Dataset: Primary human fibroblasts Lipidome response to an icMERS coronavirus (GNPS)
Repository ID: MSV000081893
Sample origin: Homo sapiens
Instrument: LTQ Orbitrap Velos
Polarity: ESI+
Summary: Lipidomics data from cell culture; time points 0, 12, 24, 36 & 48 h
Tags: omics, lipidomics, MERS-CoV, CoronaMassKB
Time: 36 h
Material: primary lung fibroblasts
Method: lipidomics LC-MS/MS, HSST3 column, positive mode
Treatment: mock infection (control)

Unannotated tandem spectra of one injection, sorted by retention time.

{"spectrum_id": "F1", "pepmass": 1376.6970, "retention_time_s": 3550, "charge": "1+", "mz": [669.938, 791.555, 910.143, 1009.720, 1011.018, 1011.944, 1013.223, 1172.974, 1286.431, 1339.784], "intensity": [28, 19, 19, 52, 63, 50, 19, 100, 21, 26]}

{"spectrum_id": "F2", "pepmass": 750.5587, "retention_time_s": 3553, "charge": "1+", "mz": [95.086, 184.073, 185.077, 186.077, 359.258, 361.269, 387.288, 605.522, 607.558, 609.561], "intensity": [7, 100, 28, 23, 4, 7, 21, 5, 5, 21]}

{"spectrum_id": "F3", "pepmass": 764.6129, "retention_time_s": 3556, "mz": [184.073, 185.077, 186.077, 262.253, 764.607], "intensity": [100, 24, 10, 13, 4]}

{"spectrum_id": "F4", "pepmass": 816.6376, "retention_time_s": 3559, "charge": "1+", "mz": [184.088, 185.084, 186.072, 552.487, 685.596, 757.599, 773.713, 798.848], "intensity": [100, 24, 8, 2, 3, 13, 7, 4]}

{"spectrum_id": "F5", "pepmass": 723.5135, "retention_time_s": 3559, "mz": [102.091, 106.893, 146.981, 184.073, 185.077, 186.078, 399.211, 577.515, 599.502, 667.477], "intensity": [5, 5, 24, 100, 31, 26, 4, 16, 19, 12]}

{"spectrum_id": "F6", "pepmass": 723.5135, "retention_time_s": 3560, "mz": [184.046, 185.031, 186.064, 599.707, 663.516, 664.598, 667.596, 704.802, 705.709, 706.616], "intensity": [67, 22, 8, 38, 42, 100, 30, 12, 36, 27]}

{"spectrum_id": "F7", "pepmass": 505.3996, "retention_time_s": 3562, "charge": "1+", "mz": [225.227, 281.347, 351.424, 393.475, 435.521, 445.516, 449.515, 459.665, 469.564, 486.925], "intensity": [51, 59, 55, 61, 73, 55, 100, 67, 57, 58]}

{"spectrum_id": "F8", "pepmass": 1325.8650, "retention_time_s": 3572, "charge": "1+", "mz": [636.644, 715.454, 716.516, 788.787, 1082.045, 1102.173, 1145.258, 1196.478, 1266.275, 1308.249], "intensity": [23, 30, 24, 100, 27, 31, 27, 27, 47, 47]}

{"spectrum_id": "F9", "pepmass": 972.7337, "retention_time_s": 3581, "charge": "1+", "mz": [106.965, 135.945, 154.129, 184.073, 255.232, 264.268, 282.279, 287.908, 605.540, 834.833], "intensity": [10, 11, 9, 100, 10, 96, 14, 9, 9, 11]}

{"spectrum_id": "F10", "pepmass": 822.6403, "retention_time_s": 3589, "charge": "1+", "mz": [184.008, 639.683, 681.671, 682.441, 762.755, 763.694], "intensity": [50, 2, 100, 3, 8, 27]}

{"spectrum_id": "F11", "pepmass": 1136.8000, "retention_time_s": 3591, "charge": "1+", "mz": [498.566, 632.676, 852.783, 972.040, 974.033, 974.969, 1076.910, 1091.157, 1102.017, 1119.168], "intensity": [33, 21, 12, 12, 14, 12, 23, 15, 15, 100]}

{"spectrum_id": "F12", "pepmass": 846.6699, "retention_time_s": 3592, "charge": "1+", "mz": [184.056, 660.818, 661.759, 705.778, 786.711, 787.662, 788.690, 803.671, 828.878, 829.883], "intensity": [8, 3, 100, 9, 5, 16, 4, 2, 10, 3]}

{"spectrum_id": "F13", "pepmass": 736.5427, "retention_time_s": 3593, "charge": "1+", "mz": [125.000, 184.073, 185.077, 186.077, 294.315, 612.566], "intensity": [2, 100, 25, 10, 8, 2]}

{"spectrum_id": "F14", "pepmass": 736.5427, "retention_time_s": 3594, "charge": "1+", "mz": [184.038, 185.067, 186.042, 551.608, 595.721, 612.752, 663.588, 701.820, 718.728, 719.721], "intensity": [100, 21, 8, 7, 6, 28, 90, 6, 14, 10]}

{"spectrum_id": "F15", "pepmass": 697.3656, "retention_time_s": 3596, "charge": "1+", "mz": [305.309, 323.352, 340.058, 566.694, 580.737, 599.747, 641.579, 678.861, 680.274, 680.905], "intensity": [16, 100, 25, 11, 3, 3, 6, 12, 96, 2]}

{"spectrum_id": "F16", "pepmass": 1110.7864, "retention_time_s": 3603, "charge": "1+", "mz": [498.461, 561.540, 624.873, 870.908, 986.513, 1040.512, 1052.007, 1052.999, 1092.990, 1094.037], "intensity": [41, 23, 24, 21, 18, 36, 19, 19, 100, 21]}

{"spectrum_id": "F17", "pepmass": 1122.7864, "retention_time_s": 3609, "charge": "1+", "mz": [310.331, 311.343, 339.390, 496.450, 786.745, 806.987, 919.149, 995.413, 1091.198, 1105.018], "intensity": [24, 27, 34, 43, 27, 25, 24, 29, 28, 100]}

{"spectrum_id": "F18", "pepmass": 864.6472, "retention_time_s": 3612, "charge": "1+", "mz": [184.010, 580.568, 679.675, 681.790, 777.765, 804.804, 805.775, 846.130, 846.846, 847.815], "intensity": [100, 2, 18, 3, 3, 4, 11, 3, 11, 5]}

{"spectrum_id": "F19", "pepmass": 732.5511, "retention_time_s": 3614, "mz": [184.041, 184.829, 392.381, 393.355, 394.408, 590.707, 591.642, 713.823, 714.768, 715.643], "intensity": [100, 5, 5, 7, 3, 2, 73, 8, 12, 5]}

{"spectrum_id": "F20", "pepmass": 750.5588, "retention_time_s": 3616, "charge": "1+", "mz": [184.069, 364.282, 387.464, 390.282, 392.306, 609.638, 626.698, 663.498, 707.627, 732.704], "intensity": [32, 100, 49, 73, 61, 35, 23, 28, 28, 51]}

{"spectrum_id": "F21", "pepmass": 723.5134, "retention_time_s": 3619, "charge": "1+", "mz": [146.982, 184.073, 185.077, 186.078, 340.319, 496.267, 552.332, 608.394, 611.425, 667.480], "intensity": [31, 100, 29, 16, 9, 9, 12, 9, 13, 13]}

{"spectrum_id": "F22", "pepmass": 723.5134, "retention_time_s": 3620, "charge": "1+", "mz": [184.044, 185.075, 599.738, 663.593, 664.616, 665.674, 667.626, 704.855, 705.682, 706.598], "intensity": [25, 11, 31, 67, 100, 12, 29, 23, 45, 31]}

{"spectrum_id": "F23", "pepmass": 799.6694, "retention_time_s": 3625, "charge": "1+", "mz": [184.058, 185.064, 657.830, 658.748, 739.786, 740.670, 781.781], "intensity": [100, 2, 2, 36, 2, 7, 27]}

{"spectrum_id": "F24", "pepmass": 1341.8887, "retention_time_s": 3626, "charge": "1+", "mz": [760.675, 770.602, 788.909, 913.763, 934.845, 1075.211, 1120.921, 1194.226, 1307.261, 1324.000], "intensity": [62, 77, 72, 84, 64, 75, 70, 82, 100, 93]}

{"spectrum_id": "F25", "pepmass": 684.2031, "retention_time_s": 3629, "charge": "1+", "mz": [149.045, 221.084, 225.043, 239.095, 285.010, 299.062, 341.018, 355.070, 359.029, 429.089], "intensity": [29, 33, 31, 21, 22, 18, 50, 59, 100, 40]}

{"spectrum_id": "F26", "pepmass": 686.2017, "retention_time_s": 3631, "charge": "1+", "mz": [149.045, 221.084, 225.043, 239.095, 285.009, 341.017, 343.016, 359.028, 360.029, 361.026], "intensity": [100, 57, 74, 37, 55, 43, 46, 92, 50, 99]}

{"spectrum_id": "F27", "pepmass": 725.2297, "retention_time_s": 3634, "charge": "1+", "mz": [361.310, 364.347, 365.411, 601.673, 627.687, 665.633, 666.741, 681.745, 706.776, 707.752], "intensity": [27, 100, 23, 17, 30, 16, 30, 13, 33, 39]}

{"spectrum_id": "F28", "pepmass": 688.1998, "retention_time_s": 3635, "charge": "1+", "mz": [149.045, 343.015, 357.068, 359.032, 360.028, 361.026, 362.026, 363.023, 431.086, 433.084], "intensity": [42, 48, 55, 33, 35, 100, 42, 40, 31, 27]}

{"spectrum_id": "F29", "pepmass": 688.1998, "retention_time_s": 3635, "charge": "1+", "mz": [343.045, 356.137, 357.112, 358.112, 359.093, 429.171, 430.167, 431.155, 432.135, 433.138], "intensity": [14, 9, 19, 9, 9, 17, 33, 100, 65, 82]}

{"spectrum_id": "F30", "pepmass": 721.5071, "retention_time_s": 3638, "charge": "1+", "mz": [184.054, 185.084, 579.657, 580.704, 606.587, 663.691, 702.834, 703.817, 704.791], "intensity": [100, 7, 3, 7, 3, 3, 7, 9, 3]}

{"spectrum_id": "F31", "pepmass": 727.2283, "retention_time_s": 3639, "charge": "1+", "mz": [364.441, 414.474, 595.788, 596.827, 609.846, 667.852, 683.602, 684.684, 708.755, 709.854], "intensity": [22, 12, 11, 12, 17, 12, 100, 33, 36, 37]}

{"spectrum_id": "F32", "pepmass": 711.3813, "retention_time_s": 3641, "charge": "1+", "mz": [319.369, 337.373, 340.049, 580.805, 590.646, 612.765, 655.703, 665.691, 692.778, 694.246], "intensity": [23, 100, 24, 9, 6, 7, 6, 6, 15, 85]}

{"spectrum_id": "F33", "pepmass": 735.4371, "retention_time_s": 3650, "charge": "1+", "mz": [184.070, 185.018, 322.073, 361.413, 379.431, 393.392, 394.442, 593.701, 716.875, 718.280], "intensity": [100, 10, 15, 23, 61, 3, 4, 5, 8, 34]}

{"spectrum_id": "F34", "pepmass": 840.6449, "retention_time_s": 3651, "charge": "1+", "mz": [184.024, 185.133, 468.560, 655.065, 655.689, 780.839, 781.709, 782.853, 793.808, 822.867], "intensity": [100, 2, 8, 4, 63, 3, 16, 2, 4, 8]}

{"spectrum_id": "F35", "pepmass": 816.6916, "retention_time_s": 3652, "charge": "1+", "mz": [125.000, 184.073, 185.077, 186.078], "intensity": [3, 100, 27, 16]}

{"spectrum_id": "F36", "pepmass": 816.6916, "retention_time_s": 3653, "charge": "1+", "mz": [184.051, 185.057, 186.043, 187.082, 631.780, 685.642, 757.553, 773.790, 798.785, 799.832], "intensity": [100, 37, 19, 2, 7, 3, 7, 4, 37, 4]}

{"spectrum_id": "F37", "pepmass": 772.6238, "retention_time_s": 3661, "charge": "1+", "mz": [184.007, 504.448, 508.513, 630.754, 631.700, 712.681, 713.660, 753.822, 754.768, 755.765], "intensity": [100, 7, 2, 5, 77, 4, 4, 3, 13, 3]}

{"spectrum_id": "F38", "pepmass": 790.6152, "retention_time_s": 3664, "mz": [125.000, 184.073, 185.077, 186.078], "intensity": [3, 100, 24, 10]}

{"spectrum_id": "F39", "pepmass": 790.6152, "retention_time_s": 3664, "mz": [184.024, 185.003, 186.014, 605.638, 747.564, 771.918, 772.855], "intensity": [100, 23, 13, 88, 3, 2, 8]}

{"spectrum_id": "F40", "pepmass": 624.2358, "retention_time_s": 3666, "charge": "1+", "mz": [149.045, 167.055, 221.084, 225.043, 239.095, 281.051, 295.103, 299.062, 355.070, 369.122], "intensity": [52, 17, 100, 85, 68, 23, 45, 41, 10, 16]}

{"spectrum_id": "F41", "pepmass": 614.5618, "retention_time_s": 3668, "mz": [248.237, 250.253, 262.253, 264.268, 265.272, 266.286, 357.067, 567.588, 595.621, 596.567], "intensity": [12, 51, 46, 100, 42, 13, 15, 12, 22, 12]}

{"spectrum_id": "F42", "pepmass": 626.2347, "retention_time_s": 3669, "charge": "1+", "mz": [149.045, 167.055, 221.084, 223.081, 225.043, 226.043, 227.039, 239.095, 241.092, 299.062], "intensity": [74, 25, 82, 35, 100, 26, 40, 57, 24, 32]}

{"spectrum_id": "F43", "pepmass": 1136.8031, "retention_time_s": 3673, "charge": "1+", "mz": [635.724, 642.592, 656.483, 813.052, 963.944, 1073.137, 1075.356, 1093.292, 1119.170, 1120.016], "intensity": [15, 19, 16, 15, 21, 23, 27, 21, 100, 26]}

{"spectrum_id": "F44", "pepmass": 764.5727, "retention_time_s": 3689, "mz": [184.073, 185.077, 186.077], "intensity": [100, 22, 11]}

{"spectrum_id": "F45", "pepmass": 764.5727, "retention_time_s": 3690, "mz": [184.038, 184.988, 186.047, 378.409, 491.555, 579.723, 623.671, 745.824, 746.752, 747.877], "intensity": [100, 33, 13, 11, 8, 30, 34, 6, 19, 10]}

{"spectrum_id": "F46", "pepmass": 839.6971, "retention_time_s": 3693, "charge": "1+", "mz": [184.023, 470.564, 654.678, 699.811, 700.871, 726.780, 727.913, 779.870, 780.775, 821.791], "intensity": [100, 8, 16, 7, 6, 5, 5, 6, 7, 40]}

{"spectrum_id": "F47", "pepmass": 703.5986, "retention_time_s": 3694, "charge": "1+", "mz": [184.049, 339.350, 340.337, 364.338, 365.335, 643.704, 647.658, 684.843, 685.769, 686.762], "intensity": [100, 10, 12, 47, 47, 11, 21, 23, 99, 21]}

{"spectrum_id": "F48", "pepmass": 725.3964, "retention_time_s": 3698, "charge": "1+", "mz": [333.392, 340.055, 351.414, 594.758, 706.812, 708.331], "intensity": [26, 22, 100, 2, 5, 62]}

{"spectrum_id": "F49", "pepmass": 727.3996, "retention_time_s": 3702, "mz": [340.112, 341.109, 342.138, 350.237, 609.968, 670.835, 707.290, 708.550, 709.591, 710.470], "intensity": [12, 14, 14, 3, 4, 4, 5, 16, 44, 100]}

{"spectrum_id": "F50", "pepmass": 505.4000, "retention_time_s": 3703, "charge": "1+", "mz": [137.173, 151.170, 193.234, 235.284, 281.154, 429.423, 431.495, 469.672, 473.669, 486.946], "intensity": [47, 65, 69, 62, 61, 52, 51, 100, 48, 75]}

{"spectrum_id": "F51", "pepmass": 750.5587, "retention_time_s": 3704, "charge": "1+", "mz": [124.999, 146.981, 184.073, 185.077, 186.077, 626.584, 750.563], "intensity": [2, 4, 100, 26, 10, 22, 2]}

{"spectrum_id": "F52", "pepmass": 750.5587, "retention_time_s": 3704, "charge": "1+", "mz": [184.047, 185.038, 186.056, 364.321, 387.364, 390.322, 392.414, 609.731, 626.727, 732.758], "intensity": [100, 24, 9, 14, 6, 10, 7, 4, 78, 11]}

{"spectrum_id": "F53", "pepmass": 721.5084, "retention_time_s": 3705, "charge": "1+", "mz": [184.048, 185.017, 579.726, 580.713, 661.699, 685.793, 686.775, 702.871, 703.784, 704.767], "intensity": [100, 7, 6, 10, 5, 4, 4, 13, 17, 7]}

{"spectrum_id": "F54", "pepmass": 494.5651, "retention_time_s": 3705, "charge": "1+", "mz": [228.232, 242.247, 256.263, 270.279, 284.295, 439.203, 494.571], "intensity": [3, 1, 4, 1, 3, 1, 100]}

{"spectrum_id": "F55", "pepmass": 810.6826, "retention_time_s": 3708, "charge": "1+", "mz": [125.000, 146.982, 184.073, 605.548, 626.583, 627.591, 751.589, 810.677], "intensity": [2, 19, 100, 6, 3, 23, 11, 4]}

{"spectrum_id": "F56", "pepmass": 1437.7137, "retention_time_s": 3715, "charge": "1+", "mz": [866.036, 1141.874, 1214.132, 1265.192, 1324.563, 1335.236, 1349.672, 1378.348, 1379.275, 1420.394], "intensity": [54, 69, 79, 58, 69, 75, 60, 89, 68, 100]}

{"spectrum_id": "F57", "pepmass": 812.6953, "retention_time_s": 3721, "mz": [184.206, 605.790, 627.760, 629.880, 650.860, 671.847, 714.814, 725.788, 753.723, 795.052], "intensity": [33, 6, 33, 5, 42, 5, 5, 7, 100, 9]}

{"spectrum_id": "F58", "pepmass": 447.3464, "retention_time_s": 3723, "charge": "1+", "mz": [85.085, 99.072, 141.063, 149.067, 289.135, 307.238, 429.505, 431.248], "intensity": [12, 12, 52, 5, 100, 29, 5, 5]}

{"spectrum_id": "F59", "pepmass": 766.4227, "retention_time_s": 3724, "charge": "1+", "mz": [164.008, 184.073, 186.077, 236.237, 252.268, 264.268, 282.279, 588.605, 604.603, 625.518], "intensity": [4, 47, 3, 6, 10, 100, 11, 4, 3, 6]}

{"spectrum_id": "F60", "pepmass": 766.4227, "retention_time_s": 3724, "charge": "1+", "mz": [184.084, 264.297, 586.714, 588.708, 604.838, 625.646, 707.741, 723.827, 748.789, 749.674], "intensity": [10, 47, 100, 14, 30, 80, 11, 18, 14, 22]}

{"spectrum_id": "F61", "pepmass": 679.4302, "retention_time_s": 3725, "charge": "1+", "mz": [511.355, 567.361, 622.076, 623.403, 624.172, 660.815, 661.697, 662.586], "intensity": [2, 29, 3, 100, 5, 5, 9, 3]}

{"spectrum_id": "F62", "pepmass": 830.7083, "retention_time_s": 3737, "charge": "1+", "mz": [184.114, 446.412, 645.783, 668.780, 669.489, 689.708, 770.945, 771.701, 787.788, 812.924], "intensity": [10, 2, 5, 100, 2, 6, 3, 12, 15, 15]}

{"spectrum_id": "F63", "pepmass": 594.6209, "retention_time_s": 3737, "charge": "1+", "mz": [268.300, 282.279, 296.331, 310.310, 311.314, 324.362, 338.341, 352.393, 576.606, 594.617], "intensity": [3, 4, 6, 18, 12, 7, 7, 4, 12, 100]}

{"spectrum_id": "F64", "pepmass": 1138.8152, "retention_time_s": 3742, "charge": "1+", "mz": [518.612, 652.733, 698.931, 754.808, 1053.818, 1078.894, 1080.221, 1091.533, 1107.131, 1121.225], "intensity": [22, 21, 21, 24, 35, 23, 24, 22, 23, 100]}

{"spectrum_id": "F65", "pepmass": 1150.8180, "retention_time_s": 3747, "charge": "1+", "mz": [501.595, 515.575, 548.368, 883.773, 924.995, 954.898, 1063.784, 1132.467, 1133.216, 1139.766], "intensity": [18, 20, 77, 28, 18, 19, 19, 21, 100, 24]}

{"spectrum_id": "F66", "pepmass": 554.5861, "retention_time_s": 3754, "mz": [173.102, 201.150, 219.148, 255.264, 309.356, 501.772, 518.631, 535.736, 536.670, 537.653], "intensity": [20, 62, 6, 21, 9, 10, 6, 10, 32, 100]}

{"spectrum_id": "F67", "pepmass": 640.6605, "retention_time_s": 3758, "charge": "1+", "mz": [299.349, 510.653, 524.650, 538.694, 552.701, 566.709, 604.750, 622.192, 622.795, 623.578], "intensity": [3, 8, 10, 10, 8, 4, 6, 3, 100, 5]}

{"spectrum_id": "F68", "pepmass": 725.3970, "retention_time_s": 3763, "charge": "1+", "mz": [333.402, 340.070, 351.388, 352.079, 364.359, 627.677, 666.663, 669.724, 706.861, 708.234], "intensity": [26, 27, 100, 5, 13, 5, 7, 8, 14, 76]}

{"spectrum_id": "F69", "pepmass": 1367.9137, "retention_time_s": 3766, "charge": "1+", "mz": [658.721, 739.811, 793.584, 1080.106, 1192.159, 1280.853, 1294.577, 1308.578, 1332.317, 1350.381], "intensity": [39, 40, 34, 36, 48, 36, 34, 100, 42, 54]}

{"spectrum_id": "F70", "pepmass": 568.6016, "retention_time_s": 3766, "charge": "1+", "mz": [267.268, 268.272, 269.275, 296.331, 298.310, 300.326, 312.326, 534.561, 550.592, 568.602], "intensity": [10, 13, 4, 11, 1, 5, 2, 1, 3, 100]}

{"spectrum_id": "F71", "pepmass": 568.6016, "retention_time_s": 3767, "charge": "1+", "mz": [268.333, 269.312, 301.375, 532.711, 534.740, 549.750, 550.749, 551.712], "intensity": [100, 13, 17, 28, 5, 13, 29, 11]}

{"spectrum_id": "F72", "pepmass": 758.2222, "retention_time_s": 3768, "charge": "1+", "mz": [149.045, 184.073, 221.084, 225.043, 281.051, 299.062, 341.018, 355.070, 359.028, 415.036], "intensity": [62, 36, 38, 33, 59, 100, 36, 44, 73, 54]}

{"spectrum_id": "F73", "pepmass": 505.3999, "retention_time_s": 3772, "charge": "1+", "mz": [151.101, 193.227, 281.090, 282.059, 283.085, 343.053, 417.155, 447.530, 487.584, 488.571], "intensity": [7, 8, 14, 6, 20, 7, 16, 7, 100, 14]}

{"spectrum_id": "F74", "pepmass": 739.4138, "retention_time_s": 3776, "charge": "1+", "mz": [340.043, 347.394, 365.373, 370.435, 608.767, 614.722, 679.621, 683.719, 721.019, 722.270], "intensity": [20, 26, 100, 33, 15, 4, 3, 3, 10, 70]}

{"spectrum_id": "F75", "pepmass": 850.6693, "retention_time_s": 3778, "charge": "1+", "mz": [184.052, 184.853, 538.609, 667.752, 709.777, 763.669, 790.766, 791.751, 792.759, 832.970], "intensity": [85, 3, 2, 8, 95, 9, 37, 100, 3, 6]}

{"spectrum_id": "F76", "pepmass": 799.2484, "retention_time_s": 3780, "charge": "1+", "mz": [184.100, 547.537, 548.573, 659.748, 740.680, 741.783, 756.977, 757.623, 782.056, 782.956], "intensity": [100, 8, 10, 78, 28, 28, 12, 8, 46, 14]}

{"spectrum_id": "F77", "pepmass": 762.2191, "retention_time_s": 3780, "mz": [184.099, 281.067, 282.073, 283.065, 284.030, 431.157, 432.247, 505.210, 506.180, 507.191], "intensity": [79, 71, 51, 100, 34, 63, 36, 93, 69, 98]}

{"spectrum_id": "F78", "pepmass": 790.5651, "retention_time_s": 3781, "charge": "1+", "mz": [184.074, 185.045, 185.977, 605.659, 606.339, 649.733, 666.755, 747.665, 771.953, 772.928], "intensity": [100, 14, 2, 74, 4, 6, 6, 2, 5, 5]}

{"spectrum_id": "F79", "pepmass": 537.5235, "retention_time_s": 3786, "mz": [225.235, 263.323, 281.244, 282.189, 297.341, 299.336, 501.661, 504.195, 518.786, 520.094], "intensity": [6, 6, 39, 18, 8, 4, 4, 28, 10, 100]}

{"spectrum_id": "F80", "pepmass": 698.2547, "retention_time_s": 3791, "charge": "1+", "mz": [149.045, 167.056, 221.085, 225.043, 239.095, 281.051, 295.103, 299.062, 355.070, 369.122], "intensity": [68, 21, 100, 90, 68, 33, 44, 56, 12, 20]}

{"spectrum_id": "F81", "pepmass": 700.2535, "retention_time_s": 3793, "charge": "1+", "mz": [149.045, 221.084, 223.081, 225.043, 227.039, 239.095, 281.051, 295.103, 299.062, 301.059], "intensity": [77, 100, 30, 91, 31, 63, 25, 33, 43, 25]}

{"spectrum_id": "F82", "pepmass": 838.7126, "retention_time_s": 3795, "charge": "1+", "mz": [125.000, 146.982, 184.073, 185.077, 633.578, 655.538, 655.625, 773.541, 779.619], "intensity": [3, 15, 100, 3, 4, 4, 14, 3, 7]}

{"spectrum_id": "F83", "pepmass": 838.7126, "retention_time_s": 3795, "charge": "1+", "mz": [184.007, 653.630, 655.674, 658.815, 697.751, 761.656, 778.763, 779.709, 791.679, 820.798], "intensity": [12, 37, 10, 3, 15, 8, 7, 100, 16, 17]}

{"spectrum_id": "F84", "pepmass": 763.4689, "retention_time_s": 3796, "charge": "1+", "mz": [184.013, 184.976, 322.004, 389.463, 390.429, 407.440, 408.443, 640.698, 746.846, 747.544], "intensity": [67, 20, 25, 19, 45, 47, 100, 40, 35, 43]}

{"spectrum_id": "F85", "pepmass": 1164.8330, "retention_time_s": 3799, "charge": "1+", "mz": [516.306, 536.412, 556.834, 560.367, 696.630, 729.558, 908.949, 1132.909, 1147.107, 1147.834], "intensity": [29, 23, 24, 21, 22, 21, 27, 20, 100, 34]}

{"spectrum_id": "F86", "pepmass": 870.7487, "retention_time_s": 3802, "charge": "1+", "mz": [125.000, 184.073, 185.077, 186.077, 220.132, 264.268, 282.279, 632.634], "intensity": [3, 100, 18, 6, 3, 20, 2, 3]}

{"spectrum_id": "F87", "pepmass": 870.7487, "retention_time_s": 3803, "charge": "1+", "mz": [632.744, 650.697, 685.758, 790.591, 794.788, 807.620, 811.999, 812.827, 852.136, 852.939], "intensity": [14, 12, 5, 5, 100, 6, 10, 56, 3, 7]}

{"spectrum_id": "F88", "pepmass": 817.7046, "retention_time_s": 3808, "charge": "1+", "mz": [184.024, 184.992, 186.005, 309.303, 799.775], "intensity": [100, 25, 8, 3, 32]}

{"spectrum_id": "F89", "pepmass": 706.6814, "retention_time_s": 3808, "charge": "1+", "mz": [184.041, 565.706, 579.491, 580.494, 630.725, 648.745, 671.601, 687.690, 688.800, 689.797], "intensity": [67, 19, 65, 67, 64, 100, 15, 18, 63, 36]}

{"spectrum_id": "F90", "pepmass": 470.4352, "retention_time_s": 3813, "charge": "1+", "mz": [469.798, 470.575], "intensity": [14, 100]}

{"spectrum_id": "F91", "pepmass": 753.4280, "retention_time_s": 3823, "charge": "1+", "mz": [340.024, 361.389, 379.389, 379.992, 392.369, 393.407, 697.608, 734.562, 735.834, 736.519], "intensity": [19, 38, 100, 4, 4, 4, 14, 2, 19, 30]}

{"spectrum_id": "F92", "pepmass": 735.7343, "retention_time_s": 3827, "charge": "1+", "mz": [184.058, 185.134, 593.985, 594.846, 648.868, 675.914, 677.769, 717.274, 717.939, 718.824], "intensity": [100, 20, 7, 43, 8, 9, 8, 21, 29, 25]}

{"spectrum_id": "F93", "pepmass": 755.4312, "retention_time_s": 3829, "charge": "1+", "mz": [339.989, 341.112, 342.128, 379.393, 380.450, 381.472, 624.855, 696.771, 736.915, 738.371], "intensity": [16, 10, 17, 100, 46, 58, 4, 4, 8, 93]}

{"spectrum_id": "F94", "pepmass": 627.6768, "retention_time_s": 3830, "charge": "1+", "mz": [132.138, 496.545, 627.680], "intensity": [20, 100, 4]}

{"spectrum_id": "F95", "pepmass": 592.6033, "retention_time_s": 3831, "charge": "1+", "mz": [95.086, 97.101, 109.101, 123.117, 252.268, 265.252, 295.299, 564.607, 574.591, 592.596], "intensity": [11, 9, 11, 8, 10, 8, 13, 100, 15, 73]}

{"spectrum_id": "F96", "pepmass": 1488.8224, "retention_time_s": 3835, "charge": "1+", "mz": [891.529, 991.872, 1055.710, 1215.949, 1228.538, 1233.875, 1457.236, 1466.132, 1470.540, 1472.657], "intensity": [66, 58, 59, 91, 72, 76, 58, 59, 100, 65]}

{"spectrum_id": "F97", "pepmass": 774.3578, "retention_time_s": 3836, "mz": [184.065, 390.317, 632.824, 633.727, 731.469, 755.861, 756.844], "intensity": [100, 4, 3, 30, 3, 6, 12]}

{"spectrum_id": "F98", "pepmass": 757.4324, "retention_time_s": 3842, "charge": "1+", "mz": [362.431, 379.365, 380.383, 381.427, 640.914, 697.643, 698.656, 738.854, 739.818, 740.558], "intensity": [14, 19, 40, 86, 16, 22, 13, 44, 100, 78]}

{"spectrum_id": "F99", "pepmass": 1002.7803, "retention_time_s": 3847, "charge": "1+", "mz": [629.682, 660.804, 678.876, 917.982, 926.443, 943.085, 944.898, 967.251, 984.889, 985.651], "intensity": [6, 26, 11, 6, 6, 20, 12, 7, 100, 20]}

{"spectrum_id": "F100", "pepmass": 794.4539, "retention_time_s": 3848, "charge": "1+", "mz": [184.073, 252.268, 264.268, 282.279, 368.388, 614.623, 616.637, 632.632], "intensity": [39, 11, 100, 11, 3, 2, 5, 4]}

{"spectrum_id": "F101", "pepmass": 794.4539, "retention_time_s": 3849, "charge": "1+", "mz": [184.010, 264.251, 602.744, 614.726, 616.760, 632.738, 653.656, 670.680, 735.531, 776.896], "intensity": [6, 43, 5, 100, 18, 27, 10, 10, 5, 3]}

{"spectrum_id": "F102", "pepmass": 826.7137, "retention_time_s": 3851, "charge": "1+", "mz": [184.043, 641.682, 646.893, 685.749, 767.710, 768.851, 770.668, 783.768, 808.161, 808.860], "intensity": [44, 4, 11, 100, 54, 5, 5, 21, 6, 55]}

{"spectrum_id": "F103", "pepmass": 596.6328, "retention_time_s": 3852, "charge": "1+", "mz": [272.306, 550.751, 577.784, 578.790, 579.748], "intensity": [15, 13, 46, 100, 27]}

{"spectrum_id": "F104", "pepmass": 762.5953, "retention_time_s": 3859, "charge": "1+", "mz": [184.022, 184.966, 186.042, 507.154, 577.630, 621.686, 727.845, 743.848, 744.782, 745.697], "intensity": [100, 12, 3, 3, 28, 3, 2, 5, 10, 3]}

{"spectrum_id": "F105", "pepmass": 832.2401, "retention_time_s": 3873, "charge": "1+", "mz": [149.045, 221.084, 225.043, 239.095, 281.051, 285.009, 299.062, 355.070, 359.028, 415.036], "intensity": [33, 36, 20, 25, 28, 24, 50, 100, 28, 24]}

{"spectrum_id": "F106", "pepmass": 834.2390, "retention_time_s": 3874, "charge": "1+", "mz": [149.045, 221.084, 239.095, 281.051, 285.009, 299.062, 355.069, 356.070, 357.067, 359.028], "intensity": [56, 55, 37, 36, 32, 65, 100, 49, 75, 32]}

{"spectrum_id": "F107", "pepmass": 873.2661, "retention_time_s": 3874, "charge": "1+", "mz": [184.113, 599.747, 687.825, 785.816, 813.153, 813.897, 814.861, 837.080, 854.906, 856.033], "intensity": [11, 13, 28, 11, 24, 100, 65, 11, 57, 43]}

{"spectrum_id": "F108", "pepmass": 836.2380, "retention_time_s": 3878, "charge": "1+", "mz": [149.045, 184.073, 221.084, 299.061, 301.059, 355.069, 356.070, 357.067, 358.067, 652.598], "intensity": [59, 52, 45, 46, 44, 57, 57, 100, 37, 51]}

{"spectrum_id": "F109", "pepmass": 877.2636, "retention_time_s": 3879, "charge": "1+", "mz": [184.005, 694.716, 735.824, 736.891, 817.817, 818.771, 833.891, 834.763, 858.957, 859.841], "intensity": [100, 17, 74, 38, 33, 41, 30, 12, 24, 37]}

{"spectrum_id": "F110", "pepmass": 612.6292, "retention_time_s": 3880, "mz": [262.295, 264.284, 355.121, 356.151, 357.111, 373.235, 547.659, 579.179, 594.869, 595.672], "intensity": [34, 16, 61, 43, 100, 7, 9, 11, 40, 11]}

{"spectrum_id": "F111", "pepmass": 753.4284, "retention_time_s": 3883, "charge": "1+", "mz": [340.054, 361.418, 379.430, 392.349, 393.365, 622.825, 697.727, 734.910, 735.951, 736.576], "intensity": [18, 39, 100, 11, 7, 4, 5, 7, 29, 29]}

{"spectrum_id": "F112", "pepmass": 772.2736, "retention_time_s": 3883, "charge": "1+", "mz": [149.045, 167.055, 184.073, 221.084, 225.043, 239.095, 281.051, 295.103, 299.062, 369.122], "intensity": [61, 19, 55, 100, 82, 69, 30, 35, 53, 15]}

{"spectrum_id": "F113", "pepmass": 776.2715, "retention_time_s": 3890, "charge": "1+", "mz": [184.065, 221.068, 223.058, 295.105, 296.099, 297.103, 369.214, 371.146, 372.175, 759.179], "intensity": [65, 50, 43, 38, 34, 60, 31, 70, 29, 100]}

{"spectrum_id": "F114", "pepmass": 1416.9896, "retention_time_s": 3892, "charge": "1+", "mz": [641.523, 852.647, 880.832, 1007.259, 1065.546, 1136.159, 1382.327, 1395.795, 1398.553, 1399.511], "intensity": [19, 18, 22, 17, 21, 20, 21, 20, 66, 100]}

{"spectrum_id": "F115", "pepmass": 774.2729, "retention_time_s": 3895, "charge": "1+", "mz": [149.045, 184.073, 221.084, 223.081, 225.043, 226.042, 239.094, 281.051, 295.102, 299.061], "intensity": [55, 100, 71, 19, 62, 17, 48, 17, 18, 33]}

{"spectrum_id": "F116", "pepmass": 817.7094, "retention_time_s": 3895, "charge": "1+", "mz": [184.076, 185.061, 186.011, 676.768, 799.827], "intensity": [100, 14, 5, 8, 26]}

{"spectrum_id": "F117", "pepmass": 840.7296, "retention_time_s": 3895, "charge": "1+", "mz": [146.982, 184.073, 185.077, 207.998, 655.628, 656.627, 657.631, 775.547, 780.616, 781.624], "intensity": [14, 100, 6, 3, 3, 7, 47, 5, 3, 32]}

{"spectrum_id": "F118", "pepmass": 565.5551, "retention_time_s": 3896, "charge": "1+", "mz": [281.338, 291.336, 297.343, 299.341, 309.331, 536.718, 537.721, 546.710, 547.704, 548.603], "intensity": [42, 23, 20, 16, 100, 58, 51, 30, 67, 14]}
